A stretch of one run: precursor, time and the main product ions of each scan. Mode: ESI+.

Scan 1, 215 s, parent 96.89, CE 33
69.08:2 96.96:100

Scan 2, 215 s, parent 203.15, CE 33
143.38:2 155.92:1 159.00:100 159.97:20 173.29:1 174.42:2 183.91:2 185.10:23 203.26:2

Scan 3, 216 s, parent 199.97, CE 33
181.11:4 182.01:100 183.16:3

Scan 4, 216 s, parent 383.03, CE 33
203.05:100 204.08:1

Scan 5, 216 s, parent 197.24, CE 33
106.07:5 135.99:5 150.99:11 151.93:5 163.06:92 164.00:100 165.20:76 166.14:12 167.06:4 168.25:15 178.18:56 179.27:24 180.28:59 181.10:32

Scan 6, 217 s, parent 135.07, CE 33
89.04:5 135.00:100

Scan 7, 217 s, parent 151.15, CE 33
122.03:12 123.01:100 123.98:12 132.14:2 133.03:3 151.01:33

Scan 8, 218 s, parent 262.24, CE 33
102.07:1 200.14:100 201.15:13 244.21:12 245.22:2

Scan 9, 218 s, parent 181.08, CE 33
131.92:4 132.96:67 134.05:100 135.02:22 136.06:1 160.80:3 161.99:4 162.95:4

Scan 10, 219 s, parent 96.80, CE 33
95.92:88 96.88:100

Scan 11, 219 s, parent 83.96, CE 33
82.98:3 83.89:100

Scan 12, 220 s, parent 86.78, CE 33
68.91:1 86.84:100

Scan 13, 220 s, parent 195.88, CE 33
133.91:3 135.05:1 149.08:1 163.15:37 163.85:100 166.83:1 168.03:1 177.09:5 178.01:12 178.98:3 181.84:6

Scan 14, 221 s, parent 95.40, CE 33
67.89:1 95.79:100

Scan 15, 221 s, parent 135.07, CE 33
88.91:35 101.95:1 106.94:1 115.86:1 117.03:1 135.07:100

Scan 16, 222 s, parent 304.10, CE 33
111.00:2 122.98:1 198.96:17 270.98:2 271.96:1 273.18:2 285.07:4 286.09:10 286.85:100

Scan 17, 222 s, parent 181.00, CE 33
132.03:5 133.02:76 133.97:100 135.02:19 148.89:2 160.74:2 161.98:4 162.92:14 163.94:2

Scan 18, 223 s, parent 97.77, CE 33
54.89:2 68.87:2 97.87:100

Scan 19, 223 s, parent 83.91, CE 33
54.91:1 83.82:100

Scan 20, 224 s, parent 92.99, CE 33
60.87:2 73.97:2 74.89:2 92.97:100

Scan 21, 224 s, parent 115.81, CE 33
55.94:1 69.95:5 82.93:4 83.89:100 87.00:3 87.97:2 96.90:11 97.95:4 98.99:1 115.85:97

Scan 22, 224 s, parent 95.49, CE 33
94.92:74 95.90:100

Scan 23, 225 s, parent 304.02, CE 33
111.08:1 199.01:18 200.13:8 257.16:1 271.02:2 285.09:4 286.81:100

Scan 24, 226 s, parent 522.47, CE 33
191.95:14 193.12:6 227.07:5 311.35:3 313.35:4 328.23:9 329.29:100 330.23:19 331.28:6 458.40:3 502.93:5 503.64:18 504.58:43 505.48:19

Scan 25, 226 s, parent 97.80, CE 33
68.88:1 69.99:1 97.90:100

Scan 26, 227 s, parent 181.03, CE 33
132.03:4 133.01:69 133.93:100 135.02:21 148.96:4 160.94:2 162.01:5 163.01:16 164.06:2

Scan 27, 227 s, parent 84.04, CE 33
83.87:100

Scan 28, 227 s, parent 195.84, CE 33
133.11:1 134.09:3 135.08:2 149.00:1 150.09:1 163.19:35 164.00:100 167.26:1 177.00:5 177.93:7 178.99:3 181.72:5

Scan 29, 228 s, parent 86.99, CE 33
57.07:1 68.91:1 70.01:1 86.85:100

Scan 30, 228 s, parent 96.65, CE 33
95.88:100 96.93:68

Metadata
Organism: Nicotiana tabacum
Material: leaf
Method: LC-MS positive ion mode, Thermo LTQ
Strain: White Burley
Title: M-CMV infected Nicotiana tabacum
